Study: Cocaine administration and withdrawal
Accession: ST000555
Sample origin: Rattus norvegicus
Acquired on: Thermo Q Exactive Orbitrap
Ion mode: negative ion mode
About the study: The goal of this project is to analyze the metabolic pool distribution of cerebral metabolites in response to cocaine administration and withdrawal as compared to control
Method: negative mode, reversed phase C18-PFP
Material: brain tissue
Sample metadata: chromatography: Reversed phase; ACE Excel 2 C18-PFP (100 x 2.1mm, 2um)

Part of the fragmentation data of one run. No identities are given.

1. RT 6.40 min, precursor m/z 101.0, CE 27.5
<57.0, 8>|<100.9, 100>

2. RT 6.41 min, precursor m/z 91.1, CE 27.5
<59.0, 5>|<71.0, 6>|<89.0, 2>|<90.9, 100>

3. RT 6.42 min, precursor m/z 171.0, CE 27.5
<75.1, 1>|<79.0, 3>|<83.1, 3>|<86.9, 3>|<102.9, 2>|<109.3, 2>|<112.9, 2>|<123.2, 2>|<125.1, 8>|<126.9, 37>|<127.9, 2>|<128.9, 2>|<141.0, 1>|<142.2, 1>|<143.0, 1>|<144.2, 1>|<152.8, 19>|<171.0, 100>

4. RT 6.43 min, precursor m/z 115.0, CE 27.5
<71.0, 3>|<87.1, 1>|<97.0, 1>|<115.0, 100>

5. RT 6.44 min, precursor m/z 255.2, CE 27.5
<236.2, 14>|<237.0, 100>|<237.9, 2>|<246.0, 3>|<255.1, 20>

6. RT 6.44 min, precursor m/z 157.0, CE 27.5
<95.1, 1>|<100.9, 1>|<111.1, 1>|<113.1, 7>|<117.0, 1>|<129.0, 1>|<138.1, 3>|<139.1, 4>|<157.0, 100>

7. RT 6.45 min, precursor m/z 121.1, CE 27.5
<77.0, 4>|<101.1, 1>|<120.9, 100>

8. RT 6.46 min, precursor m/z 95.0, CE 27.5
<94.9, 100>

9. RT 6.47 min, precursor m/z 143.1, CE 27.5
<59.1, 1>|<60.9, 1>|<81.1, 1>|<86.9, 1>|<97.1, 1>|<98.1, 1>|<99.0, 4>|<100.1, 1>|<113.6, 1>|<115.1, 1>|<120.0, 1>|<125.0, 5>|<143.0, 100>

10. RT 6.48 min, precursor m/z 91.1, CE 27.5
<59.0, 5>|<71.0, 8>|<88.8, 4>|<90.9, 100>

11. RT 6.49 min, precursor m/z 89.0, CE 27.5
<88.9, 100>

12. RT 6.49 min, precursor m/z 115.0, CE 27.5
<70.9, 2>|<73.1, 1>|<97.0, 1>|<115.0, 100>

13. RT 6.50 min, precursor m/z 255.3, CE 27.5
<211.0, 3>|<231.8, 3>|<235.9, 9>|<236.8, 100>|<237.8, 11>|<246.0, 9>|<247.0, 5>|<255.0, 16>

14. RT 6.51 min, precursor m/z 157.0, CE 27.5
<59.0, 1>|<94.8, 2>|<113.1, 4>|<126.0, 1>|<126.9, 1>|<128.0, 1>|<129.0, 1>|<138.0, 1>|<139.0, 7>|<157.0, 100>

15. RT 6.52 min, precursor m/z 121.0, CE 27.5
<77.0, 2>|<120.9, 100>

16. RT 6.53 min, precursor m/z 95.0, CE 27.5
<94.8, 100>

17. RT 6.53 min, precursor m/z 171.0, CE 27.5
<78.5, 1>|<79.1, 2>|<97.0, 1>|<98.5, 3>|<109.2, 3>|<111.0, 2>|<113.0, 2>|<125.1, 4>|<126.0, 6>|<127.0, 18>|<128.2, 2>|<129.0, 3>|<139.1, 2>|<141.9, 2>|<142.8, 3>|<152.0, 8>|<153.1, 19>|<171.1, 100>

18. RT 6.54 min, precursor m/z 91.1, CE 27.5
<59.0, 4>|<71.0, 6>|<88.9, 2>|<91.0, 100>

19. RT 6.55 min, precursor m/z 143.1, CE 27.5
<72.9, 1>|<97.0, 2>|<98.9, 3>|<112.9, 1>|<114.9, 1>|<125.0, 3>|<126.0, 1>|<143.0, 100>

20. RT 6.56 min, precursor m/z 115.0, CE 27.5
<71.1, 1>|<97.0, 1>|<115.0, 100>

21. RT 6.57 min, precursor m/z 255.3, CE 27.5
<124.3, 2>|<192.3, 3>|<210.8, 5>|<237.0, 100>|<237.9, 11>|<245.8, 5>|<247.1, 9>|<247.7, 2>|<255.2, 12>

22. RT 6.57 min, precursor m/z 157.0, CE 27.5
<97.0, 1>|<98.0, 1>|<98.9, 1>|<111.1, 1>|<112.2, 1>|<113.0, 11>|<125.0, 1>|<127.0, 2>|<128.0, 1>|<128.9, 1>|<137.0, 1>|<138.9, 8>|<157.0, 100>

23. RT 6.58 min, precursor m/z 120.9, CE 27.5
<77.0, 4>|<121.0, 100>

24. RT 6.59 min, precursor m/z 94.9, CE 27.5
<94.2, 11>|<95.0, 100>

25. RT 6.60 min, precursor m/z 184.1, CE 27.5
<73.1, 9>|<89.0, 36>|<90.8, 9>|<92.8, 20>|<100.9, 29>|<109.1, 39>|<113.0, 22>|<121.2, 14>|<125.0, 14>|<137.1, 12>|<139.1, 100>|<140.2, 19>|<141.0, 10>|<150.7, 10>|<155.0, 9>|<165.0, 96>|<166.1, 20>|<168.8, 9>

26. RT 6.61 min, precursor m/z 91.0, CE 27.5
<59.0, 2>|<71.0, 5>|<89.0, 3>|<90.9, 100>

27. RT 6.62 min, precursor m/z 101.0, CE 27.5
<57.0, 2>|<84.1, 1>|<101.0, 100>

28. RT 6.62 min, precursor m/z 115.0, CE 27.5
<71.0, 2>|<87.0, 1>|<96.8, 1>|<115.0, 100>

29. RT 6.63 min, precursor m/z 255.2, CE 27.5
<97.9, 2>|<139.4, 3>|<140.2, 3>|<155.1, 3>|<208.1, 3>|<210.9, 14>|<211.9, 4>|<233.0, 4>|<235.9, 18>|<236.9, 100>|<238.0, 8>|<243.8, 2>|<246.1, 26>|<246.9, 9>|<255.0, 15>

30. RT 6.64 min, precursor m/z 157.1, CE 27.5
<96.9, 1>|<112.9, 7>|<113.9, 1>|<128.9, 1>|<138.8, 3>|<157.1, 100>

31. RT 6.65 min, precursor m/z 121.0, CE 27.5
<77.0, 3>|<120.9, 100>

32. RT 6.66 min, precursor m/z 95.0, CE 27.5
<94.8, 100>

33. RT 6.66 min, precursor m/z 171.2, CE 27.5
<71.0, 2>|<73.2, 1>|<79.0, 2>|<82.8, 2>|<99.0, 1>|<109.1, 3>|<110.3, 1>|<112.9, 2>|<125.0, 2>|<126.0, 10>|<127.1, 30>|<134.2, 1>|<141.0, 3>|<143.2, 2>|<152.1, 3>|<153.1, 13>|<154.1, 6>|<171.1, 100>

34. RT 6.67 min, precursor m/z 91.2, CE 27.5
<59.0, 5>|<70.8, 6>|<88.9, 2>|<91.0, 100>

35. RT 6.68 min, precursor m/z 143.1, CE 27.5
<97.1, 1>|<99.1, 5>|<112.9, 2>|<113.9, 1>|<124.0, 1>|<125.1, 4>|<143.0, 100>

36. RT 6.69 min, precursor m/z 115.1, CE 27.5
<71.0, 2>|<96.9, 1>|<115.0, 100>

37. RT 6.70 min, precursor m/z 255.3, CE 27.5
<135.9, 3>|<136.8, 4>|<141.4, 2>|<181.8, 3>|<192.2, 2>|<194.9, 2>|<198.8, 6>|<211.0, 15>|<236.3, 21>|<237.0, 100>|<238.0, 10>|<239.1, 11>|<245.9, 2>|<247.0, 44>|<255.0, 16>

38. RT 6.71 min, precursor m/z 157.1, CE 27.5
<71.0, 1>|<97.0, 1>|<101.0, 2>|<111.6, 2>|<112.9, 9>|<117.0, 1>|<129.0, 1>|<129.9, 1>|<137.9, 1>|<138.9, 4>|<157.1, 100>

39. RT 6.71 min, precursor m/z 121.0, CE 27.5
<77.0, 2>|<92.9, 1>|<120.9, 100>

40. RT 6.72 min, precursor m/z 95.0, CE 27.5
<94.9, 100>

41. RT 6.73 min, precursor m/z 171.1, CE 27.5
<83.0, 4>|<97.0, 5>|<98.4, 2>|<120.1, 1>|<122.8, 1>|<124.2, 2>|<125.1, 5>|<125.9, 4>|<127.1, 35>|<128.1, 2>|<130.0, 1>|<141.1, 2>|<150.0, 4>|<152.2, 7>|<153.2, 23>|<154.2, 3>|<169.6, 2>|<171.1, 100>

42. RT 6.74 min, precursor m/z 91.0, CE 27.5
<59.0, 4>|<71.0, 6>|<89.0, 2>|<91.0, 100>

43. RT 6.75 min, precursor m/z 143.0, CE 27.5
<99.0, 7>|<111.0, 1>|<113.0, 2>|<113.9, 2>|<114.9, 1>|<124.9, 6>|<143.0, 100>

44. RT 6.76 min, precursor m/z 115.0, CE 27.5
<59.1, 1>|<96.9, 2>|<114.9, 100>

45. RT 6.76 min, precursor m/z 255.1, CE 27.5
<174.7, 8>|<183.3, 4>|<184.0, 3>|<197.1, 7>|<208.0, 4>|<211.1, 9>|<219.4, 3>|<225.0, 5>|<232.7, 3>|<236.1, 19>|<236.9, 100>|<237.9, 8>|<245.2, 5>|<245.9, 24>|<247.2, 7>|<254.8, 18>

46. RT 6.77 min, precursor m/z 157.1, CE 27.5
<71.1, 1>|<85.0, 2>|<99.0, 2>|<100.9, 2>|<113.0, 6>|<115.0, 1>|<125.1, 1>|<129.9, 1>|<138.3, 3>|<139.0, 6>|<157.0, 100>

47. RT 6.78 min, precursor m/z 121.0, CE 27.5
<77.0, 6>|<101.0, 1>|<121.0, 100>

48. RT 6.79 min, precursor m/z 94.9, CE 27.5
<94.8, 100>

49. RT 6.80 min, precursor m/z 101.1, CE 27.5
<56.9, 2>|<101.0, 100>

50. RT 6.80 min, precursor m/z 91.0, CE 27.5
<58.9, 4>|<71.0, 7>|<89.0, 3>|<91.0, 100>

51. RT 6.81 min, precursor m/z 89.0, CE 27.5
<59.1, 1>|<71.1, 1>|<88.9, 100>

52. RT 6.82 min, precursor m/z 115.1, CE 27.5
<70.9, 1>|<96.7, 1>|<115.0, 100>

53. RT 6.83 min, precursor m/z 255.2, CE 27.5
<102.1, 3>|<113.1, 5>|<128.1, 4>|<210.9, 16>|<212.2, 3>|<225.4, 8>|<226.2, 4>|<227.1, 3>|<232.0, 4>|<233.0, 3>|<236.3, 34>|<237.0, 100>|<237.9, 9>|<240.2, 7>|<245.5, 28>|<246.8, 30>|<255.4, 17>

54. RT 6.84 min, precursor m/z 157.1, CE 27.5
<71.0, 1>|<84.9, 1>|<100.9, 1>|<111.1, 1>|<112.0, 1>|<112.9, 6>|<114.1, 1>|<127.0, 1>|<138.1, 1>|<139.0, 5>|<157.0, 100>

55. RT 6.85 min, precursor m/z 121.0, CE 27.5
<77.0, 2>|<93.1, 1>|<121.0, 100>

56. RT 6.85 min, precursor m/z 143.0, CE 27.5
<99.0, 3>|<99.9, 1>|<102.1, 1>|<123.9, 1>|<125.0, 7>|<143.1, 100>

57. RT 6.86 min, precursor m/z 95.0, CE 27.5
<94.9, 100>

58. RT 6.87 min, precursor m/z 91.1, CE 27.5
<59.0, 6>|<71.0, 7>|<89.0, 3>|<90.9, 100>

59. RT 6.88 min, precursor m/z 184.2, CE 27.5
<57.0, 11>|<63.9, 7>|<69.0, 8>|<89.1, 35>|<101.0, 12>|<109.0, 24>|<112.9, 10>|<121.1, 15>|<125.0, 13>|<137.2, 18>|<139.1, 100>|<140.2, 16>|<141.1, 41>|<155.1, 10>|<157.0, 11>|<165.0, 76>|<166.0, 18>|<167.1, 17>

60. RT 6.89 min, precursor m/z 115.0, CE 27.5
<71.0, 2>|<114.9, 100>

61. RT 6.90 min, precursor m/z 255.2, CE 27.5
<153.0, 4>|<157.2, 4>|<164.8, 5>|<192.2, 4>|<193.2, 5>|<195.1, 9>|<197.3, 5>|<211.3, 9>|<213.1, 5>|<234.1, 7>|<235.9, 41>|<236.9, 100>|<237.6, 11>|<240.3, 3>|<243.0, 3>|<245.8, 10>|<246.7, 25>|<255.3, 28>

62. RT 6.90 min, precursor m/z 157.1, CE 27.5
<85.0, 1>|<95.0, 1>|<100.9, 2>|<111.1, 1>|<112.4, 2>|<113.1, 4>|<116.9, 1>|<127.2, 1>|<138.4, 2>|<139.0, 9>|<157.1, 100>

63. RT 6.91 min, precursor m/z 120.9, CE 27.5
<77.1, 5>|<120.9, 100>

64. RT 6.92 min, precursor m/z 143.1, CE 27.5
<81.0, 1>|<87.0, 2>|<99.1, 2>|<101.1, 1>|<115.1, 1>|<119.9, 1>|<125.1, 5>|<143.0, 100>

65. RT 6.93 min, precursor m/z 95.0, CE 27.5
<76.9, 1>|<94.8, 100>

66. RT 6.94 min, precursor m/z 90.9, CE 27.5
<59.0, 4>|<60.9, 1>|<70.9, 6>|<88.9, 4>|<91.0, 100>

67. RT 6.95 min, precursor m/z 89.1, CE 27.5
<59.0, 1>|<89.0, 100>

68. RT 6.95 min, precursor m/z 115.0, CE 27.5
<97.0, 1>|<112.2, 1>|<114.9, 100>

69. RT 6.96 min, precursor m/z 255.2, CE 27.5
<138.4, 2>|<192.7, 2>|<198.8, 2>|<210.7, 4>|<211.3, 4>|<233.9, 5>|<236.1, 14>|<237.0, 100>|<237.9, 3>|<245.1, 5>|<246.0, 11>|<255.0, 5>

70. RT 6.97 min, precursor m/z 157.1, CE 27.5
<70.9, 1>|<85.0, 1>|<94.9, 1>|<97.0, 1>|<111.1, 2>|<113.0, 8>|<128.0, 1>|<139.0, 8>|<140.1, 1>|<148.9, 1>|<157.0, 100>

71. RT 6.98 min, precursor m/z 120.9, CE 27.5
<76.9, 5>|<93.0, 2>|<121.0, 100>

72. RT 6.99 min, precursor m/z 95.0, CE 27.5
<93.9, 7>|<94.9, 100>

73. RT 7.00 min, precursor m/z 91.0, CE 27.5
<59.0, 6>|<70.9, 8>|<89.0, 2>|<90.9, 100>

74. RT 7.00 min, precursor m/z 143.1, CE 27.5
<83.1, 1>|<97.2, 2>|<99.1, 5>|<100.1, 1>|<112.0, 1>|<113.3, 2>|<114.1, 1>|<115.1, 1>|<124.3, 1>|<125.0, 4>|<143.1, 100>
